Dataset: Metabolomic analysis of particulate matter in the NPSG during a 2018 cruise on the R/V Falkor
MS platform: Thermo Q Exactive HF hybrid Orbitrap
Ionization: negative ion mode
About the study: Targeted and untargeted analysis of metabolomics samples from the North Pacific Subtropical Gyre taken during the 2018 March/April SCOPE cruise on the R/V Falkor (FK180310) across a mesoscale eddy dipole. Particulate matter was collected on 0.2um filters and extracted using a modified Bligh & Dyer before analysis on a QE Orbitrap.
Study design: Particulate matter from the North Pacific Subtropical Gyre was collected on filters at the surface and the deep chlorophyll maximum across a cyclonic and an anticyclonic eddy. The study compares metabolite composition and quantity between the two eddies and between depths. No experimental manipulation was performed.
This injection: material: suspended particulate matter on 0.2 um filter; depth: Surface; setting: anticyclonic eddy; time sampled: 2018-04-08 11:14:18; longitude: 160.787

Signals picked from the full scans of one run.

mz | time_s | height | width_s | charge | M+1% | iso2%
330.862 | 446 | 1.9e5 | 44 | - | - | -
273.098 | 446 | 1.6e5 | 22 | - | - | -
169.849 | 447 | 4.3e5 | 37 | - | - | -
394.818 | 447 | 2.1e5 | 15 | - | - | -
268.732 | 447 | 2.1e5 | 21 | - | - | -
200.823 | 447 | 1.5e5 | 37 | - | - | -
129.055 | 448 | 3.7e5 | 43 | - | - | -
114.055 | 448 | 1.6e5 | 13 | - | - | -
332.860 | 449 | 2.2e5 | 17 | - | - | -
376.867 | 449 | 1.1e5 | 19 | - | - | -
267.736 | 450 | 2.1e5 | 17 | - | - | -
258.814 | 451 | 1.6e5 | 22 | - | - | -
244.083 | 452 | 2.5e5 | 25 | - | - | -
61.027 | 452 | 2.3e5 | 36 | - | - | -
185.118 | 452 | 1.1e5 | 5 | - | - | -
60.870 | 453 | 5.7e5 | 12 | - | - | -
227.309 | 453 | 1.9e5 | 9 | - | - | -
235.119 | 453 | 1.0e5 | 6 | - | - | -
65.013 | 453 | 5.5e5 | 8 | - | - | -
167.851 | 453 | 3.3e5 | 36 | - | - | -
60.016 | 453 | 1.4e5 | 19 | - | - | -
136.076 | 453 | 1.2e5 | 30 | - | - | -
275.150 | 453 | 1.0e5 | 6 | - | - | -
117.018 | 454 | 1.1e5 | 16 | - | - | -
229.144 | 454 | 9.3e4 | 10 | - | - | -
180.066 | 455 | 1.5e5 | 15 | - | - | -
358.856 | 455 | 1.4e5 | 20 | - | - | -
185.154 | 455 | 1.0e5 | 6 | - | - | -
227.305 | 456 | 2.0e5 | 39 | - | - | -
155.070 | 456 | 1.6e5 | 16 | - | - | -
133.984 | 456 | 1.3e5 | 28 | - | - | -
257.103 | 456 | 1.1e5 | 5 | - | - | -
118.040 | 457 | 5.0e5 | 5 | - | - | -
148.051 | 457 | 4.7e5 | 7 | - | - | -
157.051 | 457 | 4.4e5 | 5 | - | - | -
134.035 | 457 | 4.2e5 | 8 | - | - | -
110.035 | 457 | 3.0e5 | 6 | - | - | -
95.024 | 457 | 2.7e5 | 13 | - | - | -
302.682 | 457 | 2.2e5 | 17 | - | - | -
80.011 | 457 | 1.8e5 | 16 | - | - | -
84.008 | 457 | 1.6e5 | 26 | - | - | -
103.039 | 457 | 1.1e5 | 10 | - | - | -
275.114 | 458 | 1.3e5 | 8 | - | - | -
150.066 | 459 | 3.0e5 | 19 | - | - | -
189.077 | 459 | 2.1e5 | 20 | - | - | -
219.124 | 459 | 1.1e5 | 17 | - | - | -
227.309 | 460 | 1.9e5 | 17 | - | - | -
119.034 | 460 | 1.8e5 | 49 | - | - | -
137.940 | 460 | 1.4e5 | 16 | - | - | -
271.119 | 460 | 1.2e5 | 22 | - | - | -
76.990 | 461 | 4.5e5 | 87 | - | - | -
171.138 | 461 | 1.3e5 | 19 | - | - | -
60.870 | 462 | 5.2e5 | 10 | - | - | -
80.964 | 462 | 4.3e5 | 17 | - | - | -
82.040 | 462 | 4.1e5 | 12 | - | - | -
101.034 | 462 | 1.7e5 | 33 | - | - | -
121.028 | 462 | 1.5e5 | 25 | - | - | -
60.974 | 462 | 1.4e5 | 26 | - | - | -
134.071 | 462 | 1.4e5 | 19 | - | - | -
157.086 | 462 | 1.1e5 | 7 | - | - | -
165.019 | 462 | 1.0e5 | 17 | - | - | -
82.029 | 463 | 4.6e5 | 16 | - | - | -
68.013 | 463 | 4.0e5 | 5 | - | - | -
86.024 | 463 | 3.4e5 | 11 | - | - | -
111.019 | 463 | 2.0e5 | 9 | - | - | -
114.018 | 463 | 1.9e5 | 15 | - | - | -
226.761 | 463 | 1.1e5 | 12 | - | - | -
61.027 | 464 | 2.5e5 | 15 | - | - | -
185.154 | 464 | 1.3e5 | 21 | - | - | -
224.763 | 464 | 4.9e5 | 44 | - | - | -
136.051 | 464 | 3.8e5 | 6 | - | - | -
220.767 | 464 | 2.9e5 | 38 | - | - | -
346.872 | 464 | 1.8e5 | 8 | - | - | -
60.982 | 465 | 4.8e5 | 4 | - | - | -
158.844 | 465 | 2.5e5 | 25 | - | - | -
123.901 | 465 | 2.2e5 | 16 | - | - | -
257.734 | 466 | 4.3e5 | 14 | - | - | -
146.071 | 466 | 1.8e5 | 24 | - | - | -
121.040 | 466 | 1.3e5 | 11 | - | - | -
317.161 | 466 | 9.6e4 | 40 | - | - | -
176.817 | 467 | 3.6e5 | 18 | - | - | -
218.896 | 467 | 1.2e5 | 26 | - | - | -
259.732 | 468 | 4.5e5 | 14 | - | - | -
261.729 | 468 | 1.7e5 | 15 | - | - | -
257.103 | 468 | 8.4e4 | 12 | - | - | -
94.913 | 469 | 3.2e5 | 32 | - | - | -
96.911 | 469 | 3.2e5 | 32 | - | - | -
60.957 | 469 | 2.7e5 | 27 | - | - | -
255.736 | 469 | 1.7e5 | 15 | - | - | -
253.093 | 470 | 5.5e5 | 15 | - | - | -
160.842 | 470 | 5.3e5 | 28 | - | - | -
256.236 | 470 | 1.4e5 | 18 | - | - | -
214.081 | 470 | 9.3e4 | 9 | - | - | -
61.027 | 471 | 2.2e5 | 22 | - | - | -
99.019 | 471 | 7.9e4 | 6 | - | - | -
178.815 | 472 | 5.4e5 | 20 | - | - | -
75.008 | 472 | 1.8e5 | 33 | - | - | -
211.786 | 472 | 1.5e5 | 15 | - | - | -
289.070 | 473 | 1.9e5 | 15 | - | - | -
61.010 | 473 | 1.6e5 | 6 | - | - | -
261.742 | 473 | 1.1e5 | 15 | - | - | -
108.936 | 473 | 1.0e5 | 10 | - | - | -
83.049 | 473 | 1.0e5 | 10 | - | - | -
219.898 | 473 | 9.5e4 | 6 | - | - | -
332.860 | 474 | 1.4e5 | 23 | - | - | -
74.024 | 474 | 9.3e4 | 11 | - | - | -
213.784 | 474 | 2.7e5 | 15 | - | - | -
162.840 | 474 | 2.7e5 | 32 | - | - | -
215.781 | 474 | 1.8e5 | 14 | - | - | -
201.858 | 474 | 8.2e4 | 11 | - | - | -
253.884 | 474 | 7.7e4 | 6 | - | - | -
180.812 | 475 | 2.5e5 | 20 | - | - | -
60.870 | 476 | 4.8e5 | 11 | - | - | -
121.051 | 476 | 4.8e5 | 10 | - | - | -
131.035 | 477 | 5.7e5 | 3 | - | - | -
120.056 | 477 | 5.3e5 | 6 | - | - | -
157.051 | 477 | 4.7e5 | 6 | - | - | -
171.067 | 477 | 4.4e5 | 6 | - | - | -
118.040 | 477 | 4.4e5 | 4 | - | - | -
90.009 | 477 | 2.9e5 | 8 | - | - | -
147.067 | 477 | 2.8e5 | 7 | - | - | -
144.056 | 477 | 2.1e5 | 20 | - | - | -
162.066 | 477 | 2.1e5 | 8 | - | - | -
172.062 | 477 | 2.0e5 | 14 | - | - | -
146.035 | 477 | 1.9e5 | 9 | - | - | -
119.024 | 477 | 1.8e5 | 5 | - | - | -
184.062 | 477 | 1.4e5 | 9 | - | - | -
133.040 | 477 | 1.3e5 | 10 | - | - | -
177.869 | 477 | 1.0e5 | 27 | - | - | -
119.060 | 477 | 1.0e5 | 10 | - | - | -
191.057 | 477 | 1.0e5 | 8 | - | - | -
160.051 | 477 | 8.9e4 | 12 | - | - | -
60.957 | 478 | 1.5e5 | 11 | - | - | -
222.784 | 479 | 5.1e5 | 21 | - | - | -
128.034 | 479 | 1.0e5 | 22 | - | - | -
60.016 | 479 | 9.8e4 | 24 | - | - | -
71.013 | 479 | 9.8e4 | 10 | - | - | -
133.051 | 480 | 4.9e5 | 4 | - | - | -
163.062 | 480 | 4.9e5 | 9 | - | - | -
131.035 | 480 | 4.2e5 | 8 | - | - | -
122.035 | 480 | 4.2e5 | 4 | - | - | -
131.889 | 480 | 3.6e5 | 5 | - | - | -
82.029 | 480 | 3.6e5 | 6 | - | - | -
124.051 | 480 | 3.3e5 | 5 | - | - | -
110.035 | 480 | 3.1e5 | 5 | - | - | -
65.997 | 480 | 2.9e5 | 5 | - | - | -
93.008 | 480 | 2.7e5 | 6 | - | - | -
186.078 | 480 | 2.5e5 | 11 | - | - | -
125.035 | 480 | 2.1e5 | 5 | - | - | -
121.040 | 480 | 1.9e5 | 9 | - | - | -
114.019 | 480 | 1.5e5 | 11 | - | - | -
154.875 | 480 | 1.5e5 | 20 | - | - | -
217.072 | 480 | 1.5e5 | 15 | - | - | -
166.036 | 480 | 1.0e5 | 7 | - | - | -
256.236 | 480 | 8.1e4 | 5 | - | - | -
213.089 | 480 | 7.9e4 | 7 | - | - | -
376.867 | 481 | 2.2e5 | 16 | - | - | -
103.039 | 481 | 1.0e5 | 27 | - | - | -
257.103 | 481 | 7.8e4 | 4 | - | - | -
61.002 | 482 | 3.2e5 | 5 | - | - | -
321.156 | 482 | 9.5e4 | 16 | - | - | -
156.872 | 483 | 1.7e5 | 20 | - | - | -
168.004 | 483 | 7.6e4 | 10 | - | - | -
229.144 | 483 | 7.0e4 | 17 | - | - | -
167.836 | 484 | 3.5e5 | 26 | - | - | -
356.858 | 484 | 1.4e5 | 26 | - | - | -
101.023 | 484 | 9.9e4 | 24 | - | - | -
101.034 | 484 | 9.0e4 | 16 | - | - | -
158.870 | 484 | 8.3e4 | 16 | - | - | -
209.934 | 484 | 6.5e4 | 17 | - | - | -
169.833 | 484 | 4.2e5 | 30 | - | - | -
250.796 | 484 | 6.2e4 | 12 | - | - | -
61.017 | 485 | 5.1e5 | 6 | - | - | -
150.950 | 485 | 1.2e5 | 27 | - | - | -
138.859 | 485 | 7.1e4 | 11 | - | - | -
178.833 | 486 | 4.9e5 | 21 | - | - | -
374.869 | 486 | 2.1e5 | 18 | - | - | -
229.108 | 486 | 1.0e5 | 31 | - | - | -
199.097 | 486 | 7.4e4 | 8 | - | - | -
134.894 | 487 | 2.2e5 | 30 | - | - | -
275.114 | 487 | 9.9e4 | 25 | - | - | -
266.765 | 487 | 7.1e4 | 15 | - | - | -
335.172 | 487 | 5.9e4 | 14 | - | - | -
138.874 | 488 | 2.5e5 | 39 | - | - | -
155.001 | 488 | 2.4e5 | 52 | - | - | -
286.912 | 488 | 2.3e5 | 29 | - | - | -
358.856 | 488 | 1.9e5 | 30 | - | - | -
288.909 | 488 | 1.4e5 | 20 | - | - | -
312.712 | 488 | 1.1e5 | 15 | - | - | -
137.940 | 488 | 9.3e4 | 23 | - | - | -
231.123 | 488 | 7.1e4 | 10 | - | - | -
287.114 | 488 | 5.6e4 | 11 | - | - | -
210.931 | 489 | 2.5e5 | 24 | - | - | -
60.974 | 489 | 1.2e5 | 24 | - | - | -
217.792 | 489 | 1.0e5 | 19 | - | - | -
60.870 | 490 | 2.9e5 | 13 | - | - | -
136.876 | 490 | 1.8e5 | 26 | - | - | -
127.075 | 490 | 5.8e4 | 7 | - | - | -
226.809 | 491 | 2.1e5 | 20 | - | - | -
95.024 | 491 | 1.0e5 | 22 | - | - | -
